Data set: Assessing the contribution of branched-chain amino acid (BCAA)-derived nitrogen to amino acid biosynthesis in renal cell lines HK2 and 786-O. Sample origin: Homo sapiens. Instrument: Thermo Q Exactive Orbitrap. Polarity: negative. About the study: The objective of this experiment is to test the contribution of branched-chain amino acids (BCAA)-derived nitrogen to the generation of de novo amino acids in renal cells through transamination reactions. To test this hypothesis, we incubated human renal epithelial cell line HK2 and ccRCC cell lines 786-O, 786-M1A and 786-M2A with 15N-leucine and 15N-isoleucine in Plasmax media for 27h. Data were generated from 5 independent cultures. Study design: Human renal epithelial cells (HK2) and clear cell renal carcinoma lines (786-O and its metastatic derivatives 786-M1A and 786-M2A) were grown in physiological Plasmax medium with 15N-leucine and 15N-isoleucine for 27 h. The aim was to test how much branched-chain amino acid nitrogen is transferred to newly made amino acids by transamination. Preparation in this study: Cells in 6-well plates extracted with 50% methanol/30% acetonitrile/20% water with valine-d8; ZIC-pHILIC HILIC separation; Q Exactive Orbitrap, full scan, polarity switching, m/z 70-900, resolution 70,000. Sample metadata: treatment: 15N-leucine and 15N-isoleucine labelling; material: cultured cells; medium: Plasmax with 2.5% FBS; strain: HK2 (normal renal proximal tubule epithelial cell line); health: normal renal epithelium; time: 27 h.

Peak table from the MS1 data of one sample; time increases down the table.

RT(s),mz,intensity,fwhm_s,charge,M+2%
120,86.024,6.4e4,14,-,-
120,113.024,5.4e4,19,-,-
121,103.999,5.0e5,15,-,-
121,115.920,2.2e5,42,-,-
121,125.899,1.9e5,10,-,-
121,217.976,6.7e4,8,-,-
123,138.019,6.3e5,8,-,-
123,76.970,2.0e5,8,-,-
123,188.985,7.3e4,8,-,-
123,305.081,5.8e4,19,-,-
123,118.904,5.8e4,6,-,-
124,98.949,2.1e5,11,-,-
124,210.051,9.1e4,24,-,-
124,219.166,9.1e4,6,-,-
124,104.987,8.8e4,11,-,-
124,100.946,8.4e4,6,-,-
124,416.991,7.5e4,13,-,-
124,351.020,7.4e4,14,-,-
124,416.840,5.4e4,6,-,-
124,108.021,5.3e4,23,-,-
125,245.056,7.4e4,19,-,-
125,116.035,5.8e4,6,-,-
126,160.061,1.3e5,36,-,-
126,140.919,1.1e5,21,-,-
126,746.510,6.4e4,15,-,-
128,223.074,7.5e4,17,-,-
129,105.936,6.9e5,9,-,-
129,84.009,4.3e5,291,-,-
129,125.900,2.3e5,14,-,-
129,224.762,6.5e4,15,-,-
129,183.102,5.9e4,15,-,-
130,108.996,2.7e5,34,-,-
130,186.973,1.1e5,23,-,-
130,311.028,7.0e4,14,-,-
131,219.185,9.2e4,20,-,-
133,334.895,3.0e5,46,-,-
133,400.867,2.4e5,44,-,-
133,268.923,9.7e4,46,-,-
133,277.924,5.4e4,9,-,-
134,219.166,8.0e4,9,-,-
136,163.061,1.2e5,19,-,-
136,206.949,1.1e5,44,-,-
138,164.899,1.0e5,13,-,-
138,440.859,6.4e4,16,-,-
139,138.019,6.2e5,9,-,-
139,294.903,2.4e5,46,-,-
139,203.833,2.1e5,208,-,-
139,76.970,2.0e5,16,-,-
139,91.040,7.7e4,15,-,-
139,273.882,5.6e4,15,-,-
140,123.902,6.2e5,18,-,-
140,228.931,4.5e5,50,-,-
140,188.938,1.8e5,50,-,-
140,162.902,1.3e5,23,-,-
140,337.905,6.4e4,11,-,-
141,116.928,6.8e5,8,-,-
141,105.936,6.4e5,9,-,-
141,162.959,3.3e5,50,-,-
141,116.934,1.9e5,18,-,-
141,141.923,1.1e5,9,-,-
143,244.170,1.3e5,32,-,-
143,312.913,1.1e5,44,-,-
143,249.781,6.7e4,21,-,-
144,125.900,2.0e5,13,-,-
144,140.978,9.6e4,19,-,-
144,207.829,8.9e4,28,-,-
144,112.051,6.6e4,25,-,-
144,310.877,6.0e4,28,-,-
145,105.936,5.8e5,14,-,-
145,219.163,1.0e5,46,-,-
145,192.980,6.0e4,13,-,-
145,141.011,5.4e4,11,-,-
147,258.781,6.6e4,14,-,-
147,272.921,5.9e4,24,-,-
148,212.834,3.6e5,56,-,-
148,294.764,5.5e4,13,-,-
149,77.013,3.4e5,35,-,-
149,135.970,2.7e5,26,-,-
149,219.186,9.6e4,20,-,-
150,294.178,1.1e5,34,-,-
150,75.015,7.9e4,14,-,-
150,166.040,5.5e4,11,-,-
152,130.931,1.2e5,5,-,-
152,210.051,1.1e5,24,-,-
152,286.238,6.3e4,5,-,-
152,139.975,6.0e4,13,-,-
152,130.095,5.5e4,18,-,-
153,116.928,7.3e5,18,-,-
153,76.012,6.1e5,9,-,-
153,116.934,4.9e5,10,-,-
153,196.866,3.7e5,81,-,-
153,281.248,3.6e5,21,1,-
153,174.059,1.8e5,9,-,-
153,177.091,1.2e5,247,-,-
153,325.183,7.2e4,25,-,-
153,165.091,6.8e4,5,-,-
153,235.120,6.5e4,10,-,-
153,307.165,5.5e4,6,-,-
154,227.201,1.9e5,20,-,-
154,260.128,1.7e5,10,-,-
154,130.931,1.5e5,6,-,-
154,216.830,1.5e5,55,-,-
154,203.868,1.3e5,10,-,-
154,129.019,1.1e5,26,-,-
154,198.864,9.9e4,21,-,-
154,238.108,8.9e4,19,-,-
154,152.986,5.8e4,9,-,-
155,154.087,6.2e5,11,1,-
155,231.080,4.8e5,4,-,-
155,194.868,4.4e5,81,-,-
155,115.040,3.7e5,14,-,-
155,556.324,2.7e5,5,-,-
155,478.292,2.1e5,6,-,-
155,582.339,1.1e5,8,-,-
155,157.050,1.0e5,13,-,-
155,330.170,9.6e4,19,-,-
155,284.267,7.8e4,19,-,-
155,227.128,6.5e4,19,-,-
157,160.043,8.4e5,5,-,-
157,421.213,7.9e5,4,-,-
157,267.064,6.5e5,7,-,-
157,595.223,4.9e5,4,-,-
157,125.900,3.2e5,11,-,-
157,117.055,3.1e5,6,-,-
157,223.074,2.4e5,6,-,-
157,263.007,2.2e5,5,-,-
157,181.070,2.0e5,5,-,-
157,94.038,1.8e5,159,-,-
157,375.030,1.6e5,7,-,-
157,82.070,8.9e4,5,-,-
157,352.129,7.4e4,6,-,-
157,142.050,6.7e4,9,-,-
157,144.066,6.5e4,11,-,-
158,402.192,6.9e5,5,-,-
158,153.071,6.6e5,5,-,-
158,138.086,5.1e5,5,-,-
158,146.028,4.1e5,5,-,-
158,133.991,3.9e5,5,-,-
158,85.029,3.8e5,20,-,-
158,388.146,3.6e5,5,-,-
158,411.134,3.3e5,5,-,-
158,178.050,3.2e5,5,-,-
158,126.060,2.5e5,5,-,-
158,136.070,2.5e5,5,-,-
158,273.083,2.4e5,5,-,-
158,246.077,2.3e5,5,-,-
158,170.082,2.2e5,8,-,-
158,169.061,1.8e5,5,-,-
158,137.035,1.7e5,11,-,-
158,158.082,1.4e5,7,-,-
158,189.076,1.1e5,9,-,-
158,617.204,9.1e4,5,-,-
158,124.991,7.5e4,6,-,-
158,134.864,6.7e4,10,-,-
158,98.066,6.2e4,5,-,-
159,129.092,5.1e5,108,-,-
159,162.022,5.1e5,8,-,-
159,245.056,3.6e5,9,-,-
159,240.103,2.8e5,6,-,-
159,192.033,2.7e5,5,-,-
159,435.024,2.3e5,8,-,-
159,454.316,2.1e5,13,-,-
159,433.116,1.7e5,6,-,-
159,156.066,1.3e5,6,-,-
159,194.048,1.2e5,6,-,-
160,87.008,4.1e5,4,-,-
160,311.028,2.0e5,11,-,-
160,351.020,1.6e5,11,-,-
160,356.040,8.6e4,10,-,-
162,146.024,1.7e5,11,-,-
162,416.992,1.3e5,6,-,-
162,456.984,6.8e4,4,-,-
163,116.928,6.1e5,75,-,-
163,125.899,2.4e5,9,-,-
163,80.965,1.3e5,256,-,-
163,219.166,6.9e4,8,-,-
164,204.066,9.4e4,8,-,-
164,88.040,8.9e4,11,-,-
165,123.902,6.9e5,57,-,-
165,105.936,6.5e5,69,-,-
165,114.936,3.1e5,191,-,-
165,76.970,1.7e5,10,-,-
165,219.185,8.3e4,25,-,-
165,337.905,6.3e4,84,-,-
167,138.019,6.4e5,22,-,-
167,94.993,6.6e4,6,-,-
167,128.941,6.6e4,10,-,-
167,187.060,5.4e4,10,-,-
168,164.002,9.5e4,16,-,-
168,452.013,6.7e4,16,-,-
168,200.002,6.4e4,14,-,-
169,87.008,7.3e5,14,-,-
169,144.975,2.7e5,30,-,-
169,76.970,1.9e5,8,-,-
169,298.029,1.7e5,16,-,-
169,146.082,1.6e5,17,-,-
169,218.088,6.3e4,13,-,-
171,125.900,2.1e5,8,-,-
171,346.049,6.7e4,18,-,-
171,94.993,6.4e4,7,-,-
171,179.034,6.1e4,13,-,-
172,426.285,3.2e5,20,1,-
172,98.024,2.0e5,14,-,-
172,132.012,1.6e5,17,-,-
172,262.066,1.3e5,16,-,-
172,219.101,1.0e5,14,-,-
172,368.030,8.4e4,16,-,-
172,155.046,8.1e4,18,-,-
173,281.098,6.2e5,14,1,-
173,437.213,4.6e5,10,1,-
173,189.033,4.2e5,16,1,-
173,240.084,4.1e5,16,1,-
173,130.050,3.7e5,10,1,-
173,392.068,3.4e5,16,1,-
173,303.080,1.9e5,16,1,-
173,322.076,1.8e5,16,-,-
173,300.027,1.8e5,12,-,-
173,318.027,7.6e4,13,-,-
173,230.139,6.0e4,8,-,-
173,321.080,5.6e4,14,-,-
173,470.044,5.3e4,14,-,-
175,182.012,5.8e4,14,-,-
176,88.040,1.5e5,20,-,-
176,218.137,5.8e4,12,-,-
177,130.050,5.3e5,9,1,-
177,110.975,1.5e5,17,-,-
177,144.030,7.4e4,25,-,-
179,166.017,3.0e5,8,-,-
179,111.020,2.0e5,13,-,-
181,90.971,2.3e5,212,-,-
181,94.993,6.6e4,8,-,-
184,148.007,6.7e4,18,-,-
185,166.017,4.0e5,10,-,-
185,243.080,3.5e5,16,1,6
185,125.900,2.4e5,26,-,-
185,190.071,2.2e5,16,-,-
185,244.905,5.5e4,83,-,-
188,103.999,4.8e5,52,-,-
188,216.087,1.3e5,17,-,-
188,219.185,8.8e4,12,-,-
189,82.954,3.5e5,14,-,-
189,134.047,2.3e5,19,-,-
189,76.970,2.0e5,17,-,-
189,84.951,1.2e5,16,-,-
189,256.919,6.5e4,16,-,-
189,332.858,6.4e4,41,-,-
189,169.928,5.5e4,16,-,-
190,197.031,5.5e5,41,1,-
190,167.931,1.6e5,18,-,-
190,163.061,1.2e5,231,-,-
192,334.895,2.9e5,43,-,-
192,144.975,2.9e5,22,-,-
192,206.949,9.7e4,189,-,-
193,121.029,7.0e5,19,-,-
193,98.024,2.1e5,23,-,-
193,400.867,1.5e5,54,-,-
193,245.038,5.7e4,17,-,-
194,138.019,5.6e5,9,-,-
194,95.980,3.0e5,25,-,-
194,181.050,2.0e5,17,-,-
194,264.160,5.9e4,227,-,-
194,343.071,5.3e4,17,-,-
195,146.965,5.7e5,35,-,-
195,228.931,4.2e5,147,-,-
195,112.051,2.2e5,6,-,-
195,156.943,8.6e4,178,-,-
195,312.010,6.1e4,99,-,-
197,294.903,1.8e5,89,-,-
197,171.960,5.5e4,25,-,-
198,186.045,1.7e5,14,-,-
198,192.997,5.5e4,18,-,-
199,154.947,6.1e5,75,-,-
199,187.041,6.0e5,14,1,-
199,76.970,2.1e5,17,-,-
199,312.913,1.1e5,48,-,-
199,94.029,8.5e4,44,-,-
199,268.923,8.0e4,52,-,-
199,202.071,7.4e4,11,-,-
201,117.928,8.9e4,184,-,-
201,139.022,5.6e4,204,-,-
202,162.959,3.0e5,189,-,-
202,89.021,9.4e4,12,-,-
203,135.970,1.6e5,61,-,-
203,89.033,8.4e4,8,-,-
203,272.921,5.4e4,88,-,-
204,156.963,7.7e4,18,-,-
207,219.184,8.8e4,48,-,-
207,440.859,6.0e4,30,-,-
208,244.170,7.4e4,146,-,-
210,140.978,9.4e4,192,-,-
210,101.980,7.1e4,27,-,-
210,165.894,5.8e4,62,-,-
215,138.019,6.2e5,37,-,-
215,93.001,1.1e5,236,-,-
215,129.019,6.7e4,173,-,-
216,121.029,6.7e5,13,-,-
216,112.051,4.8e5,9,-,-
216,235.953,4.5e5,54,-,-
216,140.010,1.5e5,14,-,-
216,201.012,1.0e5,20,-,-
216,269.081,5.4e4,22,-,-
217,235.072,7.8e4,13,-,-
219,249.048,3.8e5,13,1,-
219,338.036,2.9e5,14,-,-
219,351.132,2.6e5,12,1,-
219,85.029,2.0e5,13,-,-
219,204.063,1.9e5,17,-,-
219,306.057,1.8e5,12,-,-
219,147.045,1.4e5,8,-,-
219,243.061,9.0e4,14,-,-
219,375.999,7.7e4,16,-,-
219,219.166,7.5e4,23,-,-
219,117.038,6.0e4,12,-,-
219,310.028,5.8e4,14,-,-
220,146.045,7.2e5,19,-,-
220,165.074,6.2e5,14,1,-
220,129.032,2.7e5,7,-,-
220,313.930,2.7e5,70,-,-
220,125.900,2.2e5,30,-,-
220,213.185,6.5e4,213,-,-
220,303.095,6.4e4,13,-,-
221,115.003,2.1e5,50,-,-
221,215.837,1.0e5,19,-,-
221,91.040,9.9e4,24,-,-
221,415.992,6.2e4,16,-,-
221,94.993,5.9e4,16,-,-
223,135.066,4.3e5,14,1,5
223,129.038,3.4e5,8,-,-
223,98.024,2.0e5,17,-,-
223,248.053,1.2e5,19,1,-
223,290.000,7.2e4,21,-,-
224,96.960,5.8e4,29,-,-
225,123.902,6.7e5,15,-,-
226,315.095,1.0e5,14,-,-
228,219.186,8.9e4,48,-,-
228,199.133,6.4e4,201,-,-
229,126.905,1.8e5,22,-,-
229,94.993,5.4e4,8,-,-
230,213.012,2.7e5,23,1,-
230,150.017,2.5e5,23,-,-
233,129.032,7.0e5,15,-,-
233,255.981,7.6e4,22,-,-
233,212.017,6.1e4,18,-,-
234,111.020,7.8e5,23,1,-
234,131.084,3.5e5,8,-,-
234,302.000,3.4e5,23,-,-
234,272.882,2.0e5,136,-,-
234,156.006,1.8e5,22,-,-
234,220.766,1.7e5,30,-,-
234,279.059,7.7e4,15,-,-
234,295.973,6.3e4,20,-,-
234,135.031,6.2e4,17,-,-
234,239.986,5.6e4,21,-,-
235,155.009,8.4e5,20,-,-
235,190.009,7.7e4,22,-,-
235,379.977,6.9e4,24,-,-
235,128.030,6.1e4,25,-,-
235,361.945,5.3e4,22,-,-
237,180.812,2.3e5,50,-,-
238,178.814,4.5e5,55,-,-
238,222.764,3.6e5,25,-,-
238,224.762,2.7e5,43,-,-
238,112.017,1.6e5,20,-,-
238,193.071,1.0e5,15,-,-
238,140.986,7.2e4,19,-,-
238,226.760,7.2e4,23,-,-
239,95.980,3.3e5,41,-,-
239,176.817,2.7e5,58,-,-
242,332.858,5.7e4,42,-,-
243,116.928,6.0e5,109,-,-
243,208.028,4.1e5,24,-,-
243,170.996,4.1e5,89,-,-
243,235.082,6.6e4,21,-,-
244,131.090,2.0e5,8,-,-
244,103.015,7.1e4,15,-,-
246,121.029,6.9e5,11,-,-
246,144.030,8.9e4,27,-,-
248,125.900,2.8e5,30,-,-
248,76.970,2.3e5,40,-,-
248,177.033,1.7e5,59,-,-
248,219.163,8.1e4,18,-,-
249,123.902,7.7e5,23,-,-
249,121.029,7.3e5,22,-,-
249,397.987,8.3e4,27,-,-
249,94.993,6.2e4,9,-,-
249,192.911,5.5e4,126,-,-
251,284.160,1.7e5,15,-,-
251,134.865,1.0e5,51,-,-
251,283.163,9.0e4,13,-,-
251,285.157,7.8e4,18,-,-
251,86.024,6.2e4,212,-,-
251,146.063,5.4e4,16,-,-
252,132.867,1.8e5,52,-,-
252,215.066,7.9e4,45,-,-
252,321.009,6.2e4,23,-,-
252,219.139,5.6e4,14,-,-
252,136.862,5.3e4,45,-,-
253,135.045,2.4e5,163,-,-
253,85.029,2.0e5,24,-,-
253,195.044,6.2e4,23,-,-
